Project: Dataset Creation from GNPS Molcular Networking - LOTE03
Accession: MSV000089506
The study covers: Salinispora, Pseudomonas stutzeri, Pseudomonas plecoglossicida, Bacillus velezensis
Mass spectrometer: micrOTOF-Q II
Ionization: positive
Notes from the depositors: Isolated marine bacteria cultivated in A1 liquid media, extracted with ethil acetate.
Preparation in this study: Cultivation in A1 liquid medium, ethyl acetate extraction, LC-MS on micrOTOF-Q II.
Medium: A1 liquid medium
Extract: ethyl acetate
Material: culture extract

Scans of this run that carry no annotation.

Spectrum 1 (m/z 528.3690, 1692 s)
Mz = np.array([105.068, 107.084, 109.099, 133.099, 291.230, 311.185, 311.269, 321.252, 327.202, 331.254, 339.267, 340.274, 357.278, 358.282, 359.286, 375.287, 513.380, 525.340])
ab = np.array([37, 28, 26, 26, 103, 67, 57, 28, 86, 25, 156, 47, 1000, 242, 32, 38, 39, 25])

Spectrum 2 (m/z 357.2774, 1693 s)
Mz = np.array([95.081, 97.004, 97.063, 103.046, 105.061, 119.087, 125.098, 277.205, 279.240, 296.297, 307.191, 309.239, 311.250, 321.279, 325.267, 327.236, 355.397, 357.274])
ab = np.array([143, 74, 72, 70, 135, 115, 74, 70, 77, 122, 120, 133, 87, 171, 81, 93, 150, 1000])

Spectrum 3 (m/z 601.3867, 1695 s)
Mz = np.array([130.063, 131.067, 277.223, 290.142, 315.170, 321.229, 334.157, 415.249, 427.303, 428.299, 472.230, 473.230, 584.355, 585.362, 586.351, 587.377, 599.520, 601.382])
ab = np.array([561, 60, 32, 25, 25, 33, 16, 40, 94, 34, 227, 49, 1000, 451, 103, 21, 23, 354])

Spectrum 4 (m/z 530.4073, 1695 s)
Mz = np.array([105.067, 117.063, 119.077, 121.062, 271.154, 287.242, 291.229, 292.240, 293.174, 311.186, 312.188, 331.261, 339.268, 357.275, 358.283, 437.320, 513.382, 530.414])
ab = np.array([176, 109, 105, 87, 83, 109, 1000, 209, 207, 495, 126, 181, 187, 978, 406, 157, 258, 87])

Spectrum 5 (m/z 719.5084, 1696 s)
Mz = np.array([121.099, 265.154, 285.276, 286.279, 291.237, 295.228, 296.229, 309.216, 327.760, 329.300, 330.304, 353.221, 569.391, 577.495, 579.522, 710.992, 717.552, 719.511])
ab = np.array([313, 456, 565, 306, 347, 370, 246, 339, 277, 280, 396, 471, 591, 531, 272, 282, 1000, 625])

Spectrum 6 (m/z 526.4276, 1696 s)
Mz = np.array([109.102, 283.173, 291.239, 311.192, 311.275, 327.202, 328.203, 329.201, 339.269, 357.278, 358.278, 389.097, 455.324, 509.398, 510.391, 513.376, 524.536, 526.435])
ab = np.array([26, 86, 35, 39, 66, 1000, 157, 81, 96, 475, 90, 33, 25, 78, 38, 25, 29, 104])

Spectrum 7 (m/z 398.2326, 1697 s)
Mz = np.array([98.093, 121.029, 131.080, 266.089, 273.211, 293.216, 295.234, 296.115, 311.265, 347.293, 351.180, 352.319, 357.147, 363.287, 365.307, 368.271, 396.328, 396.451])
ab = np.array([269, 492, 242, 315, 323, 258, 512, 481, 396, 323, 369, 811, 1000, 331, 473, 254, 712, 462])

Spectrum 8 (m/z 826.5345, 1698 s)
Mz = np.array([91.049, 103.047, 163.115, 230.089, 265.084, 277.209, 295.158, 321.227, 411.275, 417.154, 423.286, 528.574, 624.312, 770.145, 809.538, 810.449, 811.504, 826.525])
ab = np.array([56, 36, 39, 39, 67, 70, 36, 46, 49, 36, 47, 42, 36, 36, 62, 49, 59, 1000])

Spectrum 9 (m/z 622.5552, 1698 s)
Mz = np.array([98.088, 110.059, 282.272, 308.102, 380.328, 381.329, 382.353, 479.279, 483.221, 551.359, 573.365, 587.409, 602.402, 602.585, 604.439, 619.445, 620.576, 622.551])
ab = np.array([29, 36, 21, 17, 430, 191, 39, 17, 23, 17, 18, 24, 28, 22, 24, 34, 35, 1000])

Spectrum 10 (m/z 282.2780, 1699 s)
Mz = np.array([100.093, 102.088, 105.072, 117.064, 254.805, 265.209, 271.000, 282.275])
ab = np.array([20, 26, 31, 18, 7, 5, 17, 1000])

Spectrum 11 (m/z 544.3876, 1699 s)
Mz = np.array([87.038, 121.061, 133.094, 277.203, 289.197, 291.227, 292.222, 297.170, 321.142, 335.253, 373.281, 393.245, 401.222, 478.287, 524.406, 526.405, 542.322, 544.387])
ab = np.array([122, 107, 75, 75, 70, 242, 79, 74, 140, 186, 226, 79, 115, 84, 111, 83, 106, 1000])

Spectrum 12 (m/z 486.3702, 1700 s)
Mz = np.array([106.083, 269.159, 283.166, 284.181, 291.234, 292.244, 295.216, 305.250, 311.214, 335.254, 336.251, 343.193, 349.254, 370.270, 437.251, 454.372, 469.332, 484.326])
ab = np.array([209, 300, 530, 356, 1000, 364, 379, 387, 225, 277, 225, 522, 308, 229, 285, 265, 652, 340])

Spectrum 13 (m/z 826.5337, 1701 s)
Mz = np.array([91.047, 92.060, 117.072, 119.074, 121.063, 163.079, 164.082, 277.210, 278.217, 295.154, 321.241, 427.230, 570.298, 809.519, 810.502, 823.020, 823.449, 826.529])
ab = np.array([63, 8, 23, 15, 37, 87, 13, 57, 19, 15, 12, 9, 7, 8, 19, 8, 9, 1000])

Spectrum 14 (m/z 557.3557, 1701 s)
Mz = np.array([130.063, 277.213, 319.232, 334.167, 337.253, 369.280, 370.279, 371.265, 383.270, 387.288, 423.308, 428.207, 429.208, 505.317, 540.326, 541.341, 542.337, 555.384])
ab = np.array([426, 50, 51, 43, 117, 1000, 259, 52, 81, 192, 80, 448, 45, 61, 747, 276, 43, 52])

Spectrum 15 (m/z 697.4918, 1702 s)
Mz = np.array([91.044, 133.079, 265.165, 283.177, 285.270, 309.183, 327.766, 328.751, 329.303, 349.770, 353.223, 371.237, 503.284, 529.343, 563.326, 642.352, 679.495, 695.447])
ab = np.array([435, 292, 443, 344, 747, 656, 399, 387, 1000, 296, 360, 526, 375, 300, 506, 300, 340, 632])

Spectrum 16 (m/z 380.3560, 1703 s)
Mz = np.array([91.044, 95.076, 100.107, 115.066, 117.068, 135.108, 264.083, 282.302, 299.260, 300.260, 311.206, 321.211, 346.263, 362.344, 363.334, 364.358, 365.361, 378.329])
ab = np.array([39, 44, 79, 40, 33, 27, 27, 41, 43, 35, 54, 32, 40, 44, 44, 1000, 130, 114])

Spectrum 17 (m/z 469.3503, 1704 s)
Mz = np.array([105.064, 107.088, 141.107, 236.842, 262.152, 283.184, 289.213, 301.161, 331.240, 333.130, 335.237, 347.245, 374.208, 375.240, 450.301, 451.347, 466.527, 467.291])
ab = np.array([296, 384, 283, 308, 315, 321, 302, 283, 434, 302, 793, 296, 289, 302, 428, 723, 289, 1000])

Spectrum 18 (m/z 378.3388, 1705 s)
Mz = np.array([95.078, 105.063, 107.076, 251.046, 279.244, 299.240, 311.205, 327.184, 329.206, 330.205, 333.238, 335.216, 345.193, 346.193, 360.342, 361.268, 362.345, 376.271])
ab = np.array([112, 121, 133, 89, 230, 134, 99, 97, 141, 82, 116, 141, 1000, 188, 163, 168, 215, 97])

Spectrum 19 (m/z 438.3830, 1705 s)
Mz = np.array([91.046, 95.081, 125.076, 133.099, 141.059, 284.274, 288.135, 337.243, 357.152, 358.130, 358.325, 361.168, 387.261, 409.284, 421.363, 422.335, 423.357, 436.243])
ab = np.array([425, 249, 249, 238, 331, 249, 304, 293, 1000, 431, 276, 238, 470, 265, 657, 508, 254, 370])

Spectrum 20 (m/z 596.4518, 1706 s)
Mz = np.array([91.047, 115.079, 117.063, 255.232, 256.234, 297.074, 307.254, 337.252, 351.291, 357.153, 357.272, 369.319, 371.248, 415.328, 543.395, 581.422, 594.391, 594.586])
ab = np.array([135, 125, 143, 1000, 222, 141, 172, 452, 136, 128, 122, 188, 126, 156, 190, 679, 183, 159])

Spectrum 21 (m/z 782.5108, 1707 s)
Mz = np.array([91.050, 107.082, 117.068, 121.057, 135.115, 163.080, 277.215, 295.164, 321.240, 447.326, 473.292, 483.359, 496.461, 594.540, 665.396, 687.437, 765.469, 782.507])
ab = np.array([24, 11, 21, 26, 13, 17, 41, 38, 23, 11, 18, 14, 11, 21, 14, 13, 40, 1000])

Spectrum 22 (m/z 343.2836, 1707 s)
Mz = np.array([97.003, 105.056, 107.080, 124.166, 139.136, 147.071, 261.227, 267.220, 277.209, 279.228, 280.231, 295.231, 301.140, 309.218, 311.141, 325.302, 327.275, 328.258])
ab = np.array([149, 264, 320, 178, 165, 155, 195, 300, 277, 1000, 149, 291, 188, 205, 145, 201, 924, 261])

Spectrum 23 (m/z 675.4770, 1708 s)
Mz = np.array([95.081, 109.098, 117.080, 285.274, 305.733, 327.745, 329.314, 353.233, 371.220, 397.237, 399.238, 525.365, 535.470, 536.472, 537.471, 659.478, 660.489, 673.405])
ab = np.array([17, 11, 21, 34, 16, 12, 20, 16, 14, 15, 19, 15, 1000, 338, 82, 27, 12, 22])

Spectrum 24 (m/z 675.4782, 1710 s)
Mz = np.array([95.081, 107.083, 121.092, 285.274, 291.219, 294.278, 325.274, 329.307, 350.267, 353.209, 391.357, 423.304, 426.241, 525.372, 535.468, 536.476, 537.480, 659.465])
ab = np.array([19, 16, 15, 44, 16, 14, 21, 50, 20, 18, 15, 12, 14, 28, 1000, 281, 66, 21])

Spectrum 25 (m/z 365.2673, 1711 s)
Mz = np.array([91.044, 105.027, 110.104, 119.075, 261.243, 268.171, 273.109, 279.248, 285.165, 289.153, 314.208, 315.274, 316.228, 317.241, 335.214, 345.267, 363.249, 365.265])
ab = np.array([17, 11, 8, 10, 9, 10, 11, 14, 10, 9, 16, 9, 9, 15, 15, 11, 33, 1000])

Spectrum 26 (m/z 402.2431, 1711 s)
Mz = np.array([91.049, 92.054, 95.082, 105.055, 117.069, 119.079, 120.081, 273.204, 277.218, 278.223, 284.168, 285.166, 295.231, 296.228, 365.301, 366.295, 384.339, 400.354])
ab = np.array([292, 96, 144, 89, 125, 335, 93, 93, 701, 141, 627, 159, 1000, 177, 440, 127, 149, 106])

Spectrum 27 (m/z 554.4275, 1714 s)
Mz = np.array([95.076, 255.241, 256.234, 283.139, 325.268, 365.307, 371.229, 387.304, 421.301, 501.385, 502.367, 503.345, 522.359, 525.301, 537.392, 552.308, 552.432, 552.555])
ab = np.array([324, 1000, 527, 173, 158, 189, 269, 158, 201, 602, 223, 177, 173, 180, 590, 173, 374, 348])

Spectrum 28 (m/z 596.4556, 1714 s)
Mz = np.array([99.040, 123.081, 267.207, 279.206, 337.256, 338.270, 355.258, 356.257, 399.288, 400.288, 401.307, 543.410, 561.410, 562.417, 563.444, 579.426, 580.388, 594.494])
ab = np.array([80, 52, 47, 56, 274, 95, 236, 87, 1000, 324, 63, 108, 633, 278, 47, 142, 59, 47])

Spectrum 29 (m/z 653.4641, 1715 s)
Mz = np.array([117.082, 133.097, 265.159, 285.285, 286.267, 309.191, 329.304, 353.209, 356.267, 397.228, 435.360, 485.302, 635.415, 636.483, 638.462, 646.008, 650.498, 651.413])
ab = np.array([139, 163, 237, 500, 124, 275, 1000, 283, 121, 294, 159, 128, 124, 124, 122, 148, 136, 230])

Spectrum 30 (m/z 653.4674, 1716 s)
Mz = np.array([113.056, 119.082, 133.082, 265.168, 285.270, 286.281, 295.684, 309.248, 329.303, 350.262, 353.215, 373.324, 397.256, 435.352, 523.422, 650.398, 651.378, 651.583])
ab = np.array([296, 310, 466, 567, 1000, 378, 332, 258, 863, 222, 770, 225, 573, 285, 282, 332, 469, 227])

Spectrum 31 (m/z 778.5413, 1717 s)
Mz = np.array([91.045, 103.034, 109.092, 117.058, 121.067, 163.082, 311.341, 326.270, 349.236, 356.262, 417.311, 431.315, 509.456, 521.450, 537.474, 646.420, 761.478, 778.530])
ab = np.array([145, 116, 128, 70, 103, 83, 80, 69, 63, 68, 65, 128, 78, 92, 80, 76, 71, 1000])

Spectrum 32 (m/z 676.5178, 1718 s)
Mz = np.array([107.076, 109.096, 291.226, 294.269, 313.209, 331.260, 399.251, 400.236, 525.383, 526.355, 535.471, 536.473, 537.467, 538.467, 583.421, 659.457, 660.485, 674.419])
ab = np.array([18, 16, 50, 23, 20, 14, 14, 20, 53, 18, 1000, 443, 92, 23, 26, 39, 28, 16])

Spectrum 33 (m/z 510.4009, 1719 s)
Mz = np.array([91.050, 131.046, 255.232, 256.232, 283.173, 287.140, 321.246, 327.218, 333.261, 334.255, 361.173, 373.107, 445.318, 473.322, 480.224, 492.344, 493.361, 508.302])
ab = np.array([98, 125, 1000, 386, 107, 95, 134, 166, 115, 98, 111, 112, 173, 113, 100, 145, 227, 480])

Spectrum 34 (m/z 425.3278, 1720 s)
Mz = np.array([91.047, 271.195, 291.220, 301.129, 302.248, 351.143, 355.260, 365.204, 371.244, 372.255, 380.355, 391.365, 392.379, 396.286, 408.371, 409.267, 421.228, 423.307])
ab = np.array([17, 17, 43, 21, 14, 14, 38, 24, 31, 17, 37, 18, 16, 14, 15, 16, 21, 1000])

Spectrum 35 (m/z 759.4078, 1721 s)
Mz = np.array([106.083, 281.247, 291.193, 297.160, 341.324, 395.405, 403.265, 423.303, 481.395, 549.500, 563.515, 590.533, 598.394, 603.585, 740.399, 756.526, 757.566, 759.409])
ab = np.array([73, 60, 63, 61, 62, 58, 58, 96, 59, 85, 123, 57, 55, 57, 78, 99, 245, 1000])

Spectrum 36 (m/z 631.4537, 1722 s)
Mz = np.array([121.052, 285.280, 305.734, 308.303, 329.301, 335.255, 353.217, 355.208, 395.365, 396.367, 397.247, 413.377, 414.384, 481.342, 495.431, 615.435, 616.431, 629.383])
ab = np.array([211, 815, 259, 379, 451, 370, 233, 281, 506, 224, 412, 915, 1000, 242, 246, 364, 410, 220])

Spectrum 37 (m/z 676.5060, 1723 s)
Mz = np.array([95.081, 105.064, 291.227, 294.275, 317.242, 325.271, 379.273, 381.224, 399.238, 525.377, 526.390, 535.469, 536.473, 537.478, 583.425, 659.468, 660.469, 674.510])
ab = np.array([25, 18, 60, 26, 23, 22, 19, 22, 49, 91, 36, 1000, 360, 85, 19, 104, 49, 21])

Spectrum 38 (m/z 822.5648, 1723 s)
Mz = np.array([92.050, 99.074, 111.094, 121.098, 149.091, 291.230, 311.323, 326.286, 373.281, 402.333, 423.311, 451.377, 487.339, 519.228, 520.426, 550.478, 710.620, 767.430])
ab = np.array([105, 96, 105, 105, 127, 94, 100, 129, 148, 107, 1000, 120, 96, 100, 105, 109, 114, 96])

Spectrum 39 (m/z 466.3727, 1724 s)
Mz = np.array([91.046, 105.069, 107.076, 109.116, 121.098, 255.236, 256.223, 257.252, 297.120, 312.253, 313.257, 330.258, 369.273, 411.295, 433.352, 449.338, 451.359, 464.356])
ab = np.array([42, 50, 51, 41, 49, 592, 62, 50, 44, 1000, 425, 167, 49, 55, 40, 64, 45, 80])

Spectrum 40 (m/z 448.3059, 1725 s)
Mz = np.array([95.081, 109.089, 266.256, 278.209, 281.231, 284.247, 294.246, 295.241, 312.253, 313.266, 314.243, 316.194, 330.262, 331.258, 365.314, 369.263, 402.293, 446.375])
ab = np.array([59, 28, 45, 41, 29, 38, 46, 66, 1000, 190, 36, 50, 204, 54, 41, 35, 37, 65])

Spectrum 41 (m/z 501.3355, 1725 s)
Mz = np.array([91.044, 109.095, 117.066, 130.069, 279.226, 280.219, 293.267, 296.263, 298.261, 308.244, 311.261, 315.169, 326.271, 327.265, 344.274, 365.260, 373.271, 485.334])
ab = np.array([151, 89, 86, 292, 887, 95, 90, 114, 82, 117, 446, 86, 1000, 240, 143, 152, 159, 94])

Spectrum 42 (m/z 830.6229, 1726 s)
Mz = np.array([109.072, 117.079, 331.261, 335.266, 350.162, 351.162, 361.262, 374.286, 381.197, 385.186, 423.308, 425.296, 470.301, 507.393, 563.563, 602.367, 692.520, 830.616])
ab = np.array([108, 147, 184, 110, 108, 108, 123, 136, 134, 165, 176, 194, 155, 213, 126, 123, 157, 1000])

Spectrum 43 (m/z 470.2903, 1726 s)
Mz = np.array([106.056, 269.209, 289.141, 293.225, 303.172, 315.257, 334.234, 335.236, 361.286, 389.222, 415.334, 418.350, 433.328, 435.370, 450.309, 468.319, 468.469, 470.286])
ab = np.array([10, 9, 9, 9, 31, 13, 104, 18, 10, 9, 12, 13, 10, 16, 11, 19, 13, 1000])

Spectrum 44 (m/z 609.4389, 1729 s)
Mz = np.array([117.086, 133.081, 281.037, 285.283, 295.683, 299.059, 309.192, 311.193, 327.203, 329.306, 355.068, 356.071, 357.065, 441.273, 575.341, 591.360, 595.374, 607.606])
ab = np.array([146, 177, 139, 410, 196, 135, 159, 151, 146, 656, 1000, 305, 141, 130, 124, 120, 118, 121])

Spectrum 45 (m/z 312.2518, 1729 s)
Mz = np.array([91.039, 109.104, 111.073, 244.242, 252.236, 261.235, 261.895, 267.843, 269.971, 273.217, 277.323, 279.220, 279.329, 279.767, 280.236, 295.204, 296.302, 310.282])
ab = np.array([261, 251, 111, 95, 176, 216, 95, 95, 186, 146, 121, 1000, 201, 111, 457, 362, 101, 151])

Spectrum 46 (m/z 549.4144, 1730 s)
Mz = np.array([107.088, 117.086, 290.209, 291.218, 297.153, 349.260, 356.254, 357.265, 367.262, 369.275, 370.261, 371.270, 407.313, 465.330, 469.250, 546.482, 547.274, 547.452])
ab = np.array([143, 263, 158, 323, 143, 389, 1000, 357, 153, 293, 153, 143, 224, 180, 153, 207, 453, 468])

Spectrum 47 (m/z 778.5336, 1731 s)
Mz = np.array([107.109, 277.201, 278.225, 321.254, 339.166, 345.304, 357.108, 379.218, 423.333, 431.280, 438.298, 470.276, 495.405, 606.552, 607.554, 662.411, 761.528, 778.525])
ab = np.array([33, 87, 33, 24, 25, 23, 24, 20, 29, 20, 26, 28, 32, 38, 24, 22, 36, 1000])

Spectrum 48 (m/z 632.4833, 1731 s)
Mz = np.array([105.066, 121.069, 269.178, 282.277, 291.223, 308.299, 317.248, 335.249, 337.200, 355.210, 399.237, 481.343, 482.352, 495.442, 539.397, 540.393, 615.436, 616.445])
ab = np.array([63, 67, 122, 68, 107, 110, 68, 266, 131, 222, 60, 247, 116, 1000, 90, 61, 314, 177])

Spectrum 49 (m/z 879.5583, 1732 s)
Mz = np.array([109.085, 131.059, 289.968, 303.349, 328.174, 355.255, 367.281, 385.250, 402.331, 419.327, 423.318, 437.259, 439.164, 549.464, 553.520, 815.588, 864.457, 864.585])
ab = np.array([813, 678, 627, 610, 610, 627, 593, 712, 915, 780, 780, 627, 627, 1000, 661, 610, 644, 627])

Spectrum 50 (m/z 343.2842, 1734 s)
Mz = np.array([91.045, 95.079, 111.116, 123.082, 133.094, 261.207, 277.219, 279.225, 280.223, 295.224, 302.155, 308.278, 313.217, 324.334, 326.289, 327.239, 328.206, 341.395])
ab = np.array([114, 518, 292, 119, 137, 137, 112, 1000, 152, 218, 124, 170, 274, 132, 145, 175, 213, 185])

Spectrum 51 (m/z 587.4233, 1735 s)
Mz = np.array([133.085, 265.170, 285.283, 291.221, 307.230, 311.185, 327.278, 329.306, 331.259, 349.276, 353.231, 441.275, 495.363, 523.403, 571.415, 572.439, 585.249, 585.471])
ab = np.array([335, 335, 286, 363, 310, 404, 251, 594, 353, 382, 300, 265, 580, 249, 1000, 290, 349, 247])

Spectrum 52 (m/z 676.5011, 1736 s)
Mz = np.array([291.235, 292.230, 317.241, 399.239, 489.245, 525.376, 526.381, 535.472, 536.470, 537.480, 545.307, 547.347, 548.341, 583.419, 659.473, 660.455, 673.497, 676.495])
ab = np.array([84, 26, 33, 49, 33, 152, 54, 1000, 429, 66, 35, 80, 27, 30, 187, 94, 26, 443])

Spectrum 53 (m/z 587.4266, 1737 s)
Mz = np.array([285.282, 291.233, 305.241, 309.191, 311.185, 329.303, 349.275, 353.213, 355.214, 385.271, 397.257, 427.300, 437.356, 459.274, 571.413, 572.435, 585.273, 585.462])
ab = np.array([1000, 685, 402, 439, 717, 836, 598, 689, 265, 219, 243, 616, 212, 324, 472, 245, 358, 503])

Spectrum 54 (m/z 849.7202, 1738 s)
Mz = np.array([95.078, 107.086, 109.100, 121.098, 123.115, 273.252, 396.362, 422.371, 463.281, 558.500, 614.568, 681.634, 682.641, 683.643, 684.642, 700.654, 701.664, 760.678])
ab = np.array([128, 54, 132, 63, 73, 40, 38, 38, 36, 46, 37, 200, 1000, 230, 56, 108, 49, 41])

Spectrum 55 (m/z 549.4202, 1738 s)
Mz = np.array([291.226, 300.177, 337.234, 349.258, 355.259, 367.279, 369.275, 370.278, 387.291, 388.297, 399.280, 407.299, 425.305, 466.322, 497.352, 515.329, 516.370, 547.349])
ab = np.array([94, 86, 118, 284, 158, 93, 1000, 265, 245, 111, 110, 161, 108, 141, 96, 113, 97, 286])

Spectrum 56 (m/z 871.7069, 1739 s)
Mz = np.array([95.089, 120.087, 262.261, 309.283, 316.294, 325.130, 326.139, 423.318, 431.090, 511.943, 523.458, 554.252, 710.656, 711.667, 712.719, 812.676, 813.690, 814.743])
ab = np.array([81, 79, 88, 91, 81, 817, 142, 86, 109, 99, 79, 75, 330, 357, 82, 1000, 708, 125])

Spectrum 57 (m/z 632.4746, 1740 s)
Mz = np.array([121.067, 269.169, 291.227, 308.296, 331.254, 335.253, 337.198, 355.209, 356.218, 481.347, 482.349, 495.442, 503.320, 504.322, 615.448, 616.447, 629.358, 632.476])
ab = np.array([117, 143, 198, 141, 159, 408, 152, 432, 177, 518, 155, 754, 586, 125, 713, 268, 121, 1000])

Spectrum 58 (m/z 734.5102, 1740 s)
Mz = np.array([116.052, 121.070, 277.215, 295.233, 327.292, 333.256, 423.289, 495.440, 496.440, 518.289, 591.542, 701.496, 717.471, 720.435, 731.544, 732.550, 732.814, 734.504])
ab = np.array([17, 13, 31, 26, 15, 16, 21, 38, 24, 18, 21, 17, 19, 14, 27, 143, 29, 1000])

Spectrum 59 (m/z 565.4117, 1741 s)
Mz = np.array([285.273, 298.343, 329.306, 357.143, 397.255, 430.213, 431.215, 432.219, 445.242, 446.242, 459.256, 489.231, 490.221, 503.241, 504.235, 505.251, 563.262, 563.506])
ab = np.array([49, 47, 54, 51, 49, 76, 164, 55, 214, 125, 50, 115, 59, 64, 156, 144, 1000, 66])

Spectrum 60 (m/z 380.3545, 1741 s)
Mz = np.array([95.076, 100.109, 121.117, 257.174, 288.120, 298.288, 299.239, 301.233, 307.287, 329.206, 336.353, 343.278, 345.225, 350.290, 361.229, 364.358, 378.300, 380.351])
ab = np.array([66, 68, 20, 21, 20, 35, 31, 19, 23, 22, 20, 27, 36, 28, 30, 56, 39, 1000])

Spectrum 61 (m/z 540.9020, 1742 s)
Mz = np.array([91.046, 107.078, 119.081, 256.218, 305.234, 309.286, 311.174, 337.264, 353.235, 355.258, 356.274, 369.276, 387.294, 388.305, 467.303, 527.357, 538.573, 539.373])
ab = np.array([178, 336, 322, 206, 228, 180, 218, 346, 180, 782, 254, 559, 1000, 216, 204, 256, 848, 289])

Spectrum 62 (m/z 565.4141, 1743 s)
Mz = np.array([133.086, 283.167, 285.282, 309.193, 312.327, 329.309, 330.301, 353.231, 431.213, 445.235, 459.275, 489.219, 490.246, 503.271, 505.250, 562.571, 563.265, 563.519])
ab = np.array([237, 135, 217, 133, 84, 188, 100, 115, 164, 294, 150, 156, 92, 93, 94, 108, 1000, 143])

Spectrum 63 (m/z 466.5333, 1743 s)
Mz = np.array([91.048, 107.081, 109.092, 270.324, 279.220, 280.230, 285.205, 294.244, 297.237, 311.254, 312.253, 313.251, 314.281, 330.265, 333.244, 432.241, 464.419, 466.534])
ab = np.array([12, 13, 9, 20, 23, 10, 9, 13, 12, 10, 163, 39, 8, 25, 9, 8, 15, 1000])

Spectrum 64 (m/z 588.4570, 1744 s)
Mz = np.array([105.061, 287.221, 291.234, 292.234, 293.171, 305.247, 311.187, 312.184, 331.263, 333.257, 349.270, 437.331, 438.338, 459.288, 460.286, 571.416, 572.421, 573.410])
ab = np.array([159, 129, 671, 197, 234, 166, 1000, 290, 346, 136, 168, 480, 119, 632, 169, 615, 424, 148])

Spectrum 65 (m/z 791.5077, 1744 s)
Mz = np.array([95.079, 117.086, 130.061, 291.267, 339.281, 340.307, 379.230, 423.322, 550.478, 603.535, 604.535, 605.548, 605.794, 606.565, 774.499, 775.483, 776.450, 791.508])
ab = np.array([60, 34, 168, 46, 59, 43, 35, 48, 60, 926, 581, 609, 32, 79, 169, 151, 34, 1000])

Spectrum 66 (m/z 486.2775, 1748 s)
Mz = np.array([105.069, 107.081, 109.057, 147.074, 261.210, 277.209, 279.127, 291.225, 295.239, 307.233, 308.220, 335.254, 433.433, 449.358, 451.403, 453.291, 469.358, 484.330])
ab = np.array([302, 308, 528, 313, 302, 357, 357, 572, 659, 1000, 418, 533, 412, 374, 412, 390, 451, 352])

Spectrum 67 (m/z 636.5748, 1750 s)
Mz = np.array([95.076, 282.273, 333.238, 356.211, 380.329, 381.331, 382.336, 495.442, 496.445, 497.440, 560.390, 616.454, 617.461, 619.575, 633.485, 634.474, 634.599, 636.571])
ab = np.array([17, 17, 16, 18, 520, 113, 24, 600, 206, 38, 16, 32, 20, 18, 42, 25, 42, 1000])

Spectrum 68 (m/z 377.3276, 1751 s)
Mz = np.array([91.028, 95.085, 100.109, 118.065, 263.202, 283.163, 293.251, 299.220, 300.223, 312.194, 319.186, 341.262, 345.188, 358.328, 359.198, 362.345, 366.849, 375.218])
ab = np.array([169, 481, 807, 173, 185, 313, 185, 1000, 700, 259, 181, 177, 226, 177, 271, 230, 218, 288])

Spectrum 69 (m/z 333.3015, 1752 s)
Mz = np.array([91.046, 95.081, 105.069, 120.091, 261.177, 263.949, 273.198, 273.858, 274.229, 277.331, 279.227, 290.245, 299.278, 300.248, 313.206, 316.151, 317.166, 331.212])
ab = np.array([129, 365, 282, 129, 174, 124, 141, 116, 174, 141, 129, 191, 162, 104, 116, 232, 120, 1000])

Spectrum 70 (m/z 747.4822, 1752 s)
Mz = np.array([130.063, 295.199, 310.085, 355.268, 441.318, 466.257, 547.328, 573.380, 577.532, 603.535, 604.513, 729.547, 730.457, 731.451, 732.433, 744.493, 745.541, 747.484])
ab = np.array([269, 37, 28, 25, 29, 29, 48, 48, 51, 46, 43, 35, 427, 124, 59, 34, 98, 1000])

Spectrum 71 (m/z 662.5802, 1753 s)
Mz = np.array([115.083, 308.293, 309.296, 310.309, 351.294, 367.296, 369.308, 380.332, 381.329, 521.453, 522.484, 523.471, 524.475, 525.491, 647.576, 659.456, 660.458, 660.628])
ab = np.array([26, 69, 20, 34, 31, 22, 36, 162, 86, 63, 20, 1000, 292, 25, 30, 29, 25, 62])

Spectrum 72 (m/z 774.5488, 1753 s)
Mz = np.array([103.032, 121.097, 294.190, 307.210, 423.331, 535.467, 536.489, 561.319, 562.298, 563.509, 564.500, 575.527, 591.378, 603.527, 604.552, 605.550, 743.423, 774.550])
ab = np.array([91, 78, 63, 59, 62, 293, 144, 340, 121, 204, 83, 65, 78, 201, 164, 79, 86, 1000])

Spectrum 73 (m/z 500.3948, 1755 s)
Mz = np.array([91.044, 103.051, 105.069, 109.107, 119.074, 121.063, 285.233, 289.178, 306.262, 315.179, 316.184, 349.148, 371.242, 372.243, 427.288, 483.361, 485.354, 498.357])
ab = np.array([48, 63, 119, 42, 53, 63, 43, 41, 57, 302, 120, 42, 1000, 244, 46, 66, 57, 61])

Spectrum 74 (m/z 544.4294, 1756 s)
Mz = np.array([105.065, 141.111, 287.243, 291.227, 301.257, 305.244, 311.201, 335.265, 336.272, 359.212, 360.220, 371.256, 415.267, 416.268, 527.391, 528.393, 542.572, 544.421])
ab = np.array([204, 125, 185, 140, 134, 482, 315, 187, 131, 184, 151, 128, 1000, 373, 467, 237, 534, 281])
